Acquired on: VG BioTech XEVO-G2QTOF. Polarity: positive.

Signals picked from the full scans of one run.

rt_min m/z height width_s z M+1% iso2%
0.57 139.962 1.8e2 5 - - -
0.58 143.959 3.5e2 2 - - -
0.58 171.994 1.6e2 8 - - -
0.58 182.962 1.3e2 4 - - -
0.58 89.941 1.2e2 7 - - -
0.59 156.968 1.6e2 2 - - -
0.59 96.960 1.5e2 8 - - -
0.60 143.963 1.3e2 4 - - -
0.60 187.960 1.2e2 2 - - -
0.60 97.969 1.9e2 5 - - -
0.61 163.938 2.6e2 3 - - -
0.62 184.985 2.3e2 6 - - -
0.62 139.984 1.7e2 2 - - -
0.62 118.942 2.7e2 7 - - -
0.62 142.962 1.9e2 3 - - -
0.66 154.966 1.4e2 3 - - -
0.66 164.944 1.1e2 4 - - -
0.67 118.945 2.3e2 2 - - -
0.67 117.937 1.3e2 4 - - -
0.67 117.934 2.2e2 5 - - -
0.67 171.151 1.1e2 2 - - -
0.68 159.965 2.6e2 6 - - -
0.68 182.960 1.9e2 2 - - -
0.69 147.931 1.9e2 2 - - -
0.69 184.990 1.5e2 2 - - -
0.75 82.538 3.5e2 6 - - -
0.75 140.962 1.8e2 4 - - -
0.75 83.037 1.7e2 3 - - -
0.75 123.039 1.6e2 6 - - -
0.88 120.065 3.8e2 5 - - -
0.88 88.039 2.5e2 5 - - -
0.93 202.953 3.6e2 8 - - -
0.93 543.142 2.7e2 11 - - -
0.93 476.147 2.2e2 11 - - -
0.95 204.088 2.2e2 11 - - -
0.95 277.000 1.8e2 9 - - -
0.95 305.025 1.6e2 6 - - -
0.97 837.131 3.6e2 4 - - -
0.97 128.070 3.0e2 4 - - -
0.97 166.087 2.7e2 9 - - -
0.97 650.206 2.3e2 4 - - -
0.97 664.111 2.1e2 4 - - -
0.97 531.065 2.1e2 4 - - -
0.97 368.003 2.0e2 7 - - -
0.97 158.080 1.4e2 10 - - -
0.99 101.022 3.1e2 8 - - -
0.99 158.116 2.1e2 10 - - -
0.99 495.005 1.7e2 9 - - -
1.00 324.010 3.2e2 7 - - -
1.00 203.057 1.9e2 6 - - -
1.00 133.047 1.1e2 11 - - -
1.02 405.007 3.7e2 10 - - -
1.02 190.109 3.6e2 11 - - -
1.02 256.128 2.4e2 12 - - -
1.02 187.118 1.6e2 9 - - -
1.02 279.028 1.3e2 7 - - -
1.02 173.100 1.3e2 9 - - -
1.07 278.979 2.7e2 6 - - -
1.07 177.955 2.6e2 7 - - -
1.07 334.969 1.4e2 8 - - -
1.08 229.976 2.2e2 3 - - -
1.08 113.963 1.5e2 5 - - -
1.08 216.965 1.4e2 8 - - -
1.09 231.968 4.0e2 11 - - -
1.09 333.962 1.7e2 8 - - -
1.10 265.013 1.7e2 5 - - -
1.10 161.047 1.2e2 16 - - -
1.10 71.011 1.2e2 2 - - -
1.11 286.923 2.0e2 7 - - -
1.11 102.089 1.9e2 6 - - -
1.11 131.036 1.7e2 12 - - -
1.11 99.008 1.5e2 2 - - -
1.11 206.954 1.2e2 7 - - -
1.11 154.001 1.1e2 3 - - -
1.12 380.970 3.8e2 4 - - -
1.12 89.026 2.0e2 8 - - -
1.12 307.085 1.8e2 7 - - -
1.12 284.136 1.4e2 7 - - -
1.12 162.025 1.3e2 7 - - -
1.13 177.039 3.3e2 6 - - -
1.13 150.056 2.6e2 7 - - -
1.13 336.977 2.1e2 7 - - -
1.13 349.022 1.8e2 7 - - -
1.13 101.026 1.7e2 8 - - -
1.13 133.032 1.5e2 3 - - -
1.15 409.012 2.8e2 7 - - -
1.15 172.010 2.3e2 13 - - -
1.15 204.019 1.8e2 6 - - -
1.15 158.013 1.4e2 6 - - -
1.15 147.929 1.4e2 6 - - -
1.15 407.997 1.2e2 9 - - -
1.19 141.019 3.1e2 7 - - -
1.19 201.951 2.9e2 8 - - -
1.19 68.996 2.6e2 10 - - -
1.19 492.903 2.0e2 7 - - -
1.19 158.959 1.7e2 11 - - -
1.19 193.028 1.4e2 8 - - -
1.20 124.036 3.7e2 7 - - -
1.20 193.037 3.2e2 9 - - -
1.20 141.958 2.9e2 22 - - -
1.20 128.069 2.6e2 6 - - -
1.20 246.954 1.7e2 5 - - -
1.20 87.007 1.5e2 5 - - -
1.20 141.012 1.3e2 6 - - -
1.20 683.912 1.2e2 13 - - -
1.22 202.950 2.3e2 9 - - -
1.22 187.985 1.6e2 12 - - -
1.23 68.999 3.5e2 7 - - -
1.23 256.086 3.1e2 7 - - -
1.23 131.023 2.4e2 19 - - -
1.23 435.981 2.0e2 8 - - -
1.23 160.095 1.8e2 9 - - -
1.23 395.990 1.5e2 11 - - -
1.25 391.988 3.2e2 12 - - -
1.25 189.034 2.0e2 8 - - -
1.25 127.041 1.2e2 7 - - -
1.26 451.994 2.5e2 7 - - -
1.26 439.993 2.4e2 6 - - -
1.26 130.964 2.1e2 5 - - -
1.26 141.961 2.0e2 8 - - -
1.26 172.056 1.1e2 5 - - -
1.28 440.974 3.6e2 12 - - -
1.28 189.040 2.6e2 11 - - -
1.32 348.073 3.0e2 7 - - -
1.32 291.945 2.6e2 13 - - -
1.32 110.990 1.4e2 7 - - -
1.32 84.081 1.4e2 8 - - -
1.33 291.955 2.7e2 25 - - -
1.33 204.022 1.4e2 11 - - -
1.33 128.952 1.2e2 6 - - -
1.33 245.948 1.2e2 13 - - -
1.36 439.983 1.9e2 5 - - -
1.36 346.043 1.4e2 5 - - -
1.38 76.022 1.4e2 8 - - -
1.38 336.943 1.2e2 10 - - -
1.40 242.984 1.8e2 9 - - -
1.40 291.062 1.5e2 12 - - -
1.40 187.988 1.4e2 12 - - -
1.41 154.084 2.0e2 7 - - -
1.41 440.998 1.9e2 9 - - -
1.41 181.043 1.8e2 7 - - -
1.45 435.975 2.1e2 14 - - -
1.45 190.108 2.0e2 9 - - -
1.45 187.940 1.9e2 14 - - -
1.45 347.969 1.4e2 6 - - -
1.47 442.974 3.7e2 9 - - -
1.47 439.970 2.4e2 9 - - -
1.47 87.007 2.1e2 12 - - -
1.47 423.010 2.1e2 11 - - -
1.47 874.930 1.7e2 9 - - -
1.47 127.037 1.4e2 11 - - -
1.47 68.999 1.3e2 11 - - -
1.48 231.995 3.1e2 6 - - -
1.48 389.020 1.3e2 12 - - -
1.50 439.986 3.6e2 4 - - -
1.50 433.983 2.2e2 4 - - -
1.50 172.006 1.9e2 11 2 37 -
1.50 277.040 1.8e2 7 - - -
1.50 420.973 1.6e2 9 - - -
1.50 435.983 1.5e2 7 - - -
1.51 112.010 2.2e2 13 - - -
1.51 144.103 1.8e2 6 - - -
1.51 242.070 1.7e2 5 - - -
1.51 158.012 1.5e2 5 - - -
1.51 134.041 1.3e2 10 - - -
1.51 148.066 1.1e2 6 - - -
1.53 409.011 3.2e2 10 - - -
1.53 141.005 1.8e2 11 - - -
1.53 287.981 1.6e2 15 - - -
1.53 158.021 1.4e2 18 - - -
1.57 277.034 2.2e2 7 - - -
1.57 172.013 2.0e2 4 - - -
1.57 174.078 1.7e2 5 - - -
1.57 289.984 1.5e2 7 - - -
1.58 190.070 3.6e2 7 - - -
1.58 200.164 1.5e2 10 - - -
1.58 179.052 1.8e2 5 - - -
1.58 407.016 1.3e2 3 - - -
1.59 256.129 1.8e2 6 - - -
1.59 134.044 1.2e2 2 - - -
1.60 165.056 2.9e2 10 - - -
1.60 114.056 2.2e2 4 - - -
1.60 202.954 1.9e2 6 - - -
1.60 186.957 1.6e2 3 - - -
1.60 123.052 1.3e2 2 - - -
1.61 201.957 3.0e2 2 - - -
1.62 335.980 1.9e2 7 - - -
1.62 128.950 3.1e2 11 - - -
1.64 344.087 1.9e2 2 - - -
1.64 335.945 3.6e2 4 - - -
1.64 202.951 3.3e2 3 - - -
1.64 381.088 1.4e2 3 - - -
1.65 148.062 3.8e2 4 - - -
1.65 189.042 1.5e2 3 - - -
1.65 143.957 1.4e2 6 - - -
1.65 140.005 1.1e2 3 - - -
1.66 438.978 1.4e2 3 - - -
1.67 98.983 1.4e2 4 - - -
1.67 175.025 2.4e2 4 - - -
1.67 135.943 1.4e2 4 - - -
